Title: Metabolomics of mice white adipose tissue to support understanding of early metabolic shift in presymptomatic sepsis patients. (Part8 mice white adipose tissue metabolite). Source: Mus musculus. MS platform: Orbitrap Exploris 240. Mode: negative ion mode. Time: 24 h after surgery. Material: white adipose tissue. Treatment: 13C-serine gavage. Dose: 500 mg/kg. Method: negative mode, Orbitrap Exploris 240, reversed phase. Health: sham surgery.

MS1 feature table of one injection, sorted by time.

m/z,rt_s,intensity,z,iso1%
390.872,642,4.8e4,-,-
131.944,642,4.2e4,-,-
102.934,643,8.4e4,-,-
515.823,643,4.2e4,-,-
513.311,644,1.2e5,-,-
672.780,644,4.5e4,-,-
327.831,644,5.5e4,-,-
294.869,644,5.1e4,-,-
101.981,644,4.0e4,-,-
184.890,645,4.4e4,-,-
541.824,645,4.2e4,-,-
452.923,645,3.9e4,-,-
346.864,646,4.3e4,-,-
223.951,646,4.1e4,-,-
231.871,646,3.9e4,-,-
83.931,646,5.6e4,-,-
175.961,646,4.8e4,-,-
410.812,647,5.0e4,-,-
496.790,647,4.5e4,-,-
228.897,647,3.9e4,-,-
238.858,648,4.3e4,-,-
451.808,648,4.0e4,-,-
223.901,648,1.4e5,-,-
321.211,648,7.5e4,-,-
660.824,648,5.2e4,-,-
617.768,649,4.0e4,-,-
598.854,650,4.2e4,-,-
325.907,650,4.1e4,-,-
102.933,651,7.7e4,-,-
557.337,651,7.6e4,-,-
176.949,652,4.1e4,-,-
793.691,652,4.9e4,-,-
579.811,653,4.1e4,-,-
756.741,653,4.0e4,-,-
251.915,653,3.9e4,-,-
478.777,654,6.1e4,-,-
212.921,654,5.8e4,-,-
270.971,654,5.0e4,-,-
266.896,654,4.3e4,-,-
184.856,656,5.0e4,-,-
142.929,656,3.9e4,-,-
102.934,656,8.7e4,-,-
690.750,656,4.8e4,-,-
172.894,657,4.0e4,-,-
426.829,657,3.9e4,-,-
601.363,658,4.3e4,-,-
263.866,658,4.2e4,-,-
654.806,658,4.7e4,-,-
357.922,660,4.4e4,-,-
327.906,661,4.3e4,-,-
131.944,662,4.2e4,-,-
288.937,662,4.7e4,-,-
342.854,662,4.3e4,-,-
271.228,662,4.1e4,-,-
162.934,662,3.9e4,-,-
480.811,663,5.5e4,-,-
136.906,663,4.0e4,-,-
308.864,664,5.1e4,-,-
218.952,664,4.7e4,-,-
566.347,665,1.0e5,-,-
175.942,665,5.2e4,-,-
669.749,665,4.3e4,-,-
163.897,666,1.3e5,-,-
219.951,666,1.0e5,-,-
124.891,666,4.4e4,-,-
184.890,667,4.6e4,-,-
223.901,668,1.3e5,-,-
102.934,668,8.9e4,-,-
483.792,668,4.0e4,-,-
619.767,669,5.3e4,-,-
251.914,670,4.0e4,-,-
175.962,673,6.4e4,-,-
690.750,673,4.3e4,-,-
309.857,674,4.9e4,-,-
209.919,674,4.5e4,-,-
187.097,675,4.2e4,-,-
257.920,675,3.9e4,-,-
134.895,676,1.0e5,-,-
201.867,676,5.7e4,-,-
141.913,676,5.1e4,-,-
171.947,676,3.9e4,-,-
102.934,677,6.9e4,-,-
271.874,677,4.6e4,-,-
219.951,680,1.1e5,-,-
102.934,681,8.5e4,-,-
160.893,681,4.6e4,-,-
182.902,682,4.1e4,-,-
464.164,683,3.9e4,-,-
414.851,683,4.3e4,-,-
159.887,684,4.3e4,-,-
251.914,685,4.4e4,-,-
223.951,685,4.4e4,-,-
157.863,685,4.1e4,-,-
556.720,685,4.0e4,-,-
83.931,686,5.9e4,-,-
86.947,686,4.2e4,-,-
248.922,686,4.1e4,-,-
216.870,686,4.0e4,-,-
142.929,686,3.9e4,-,-
544.818,687,5.0e4,-,-
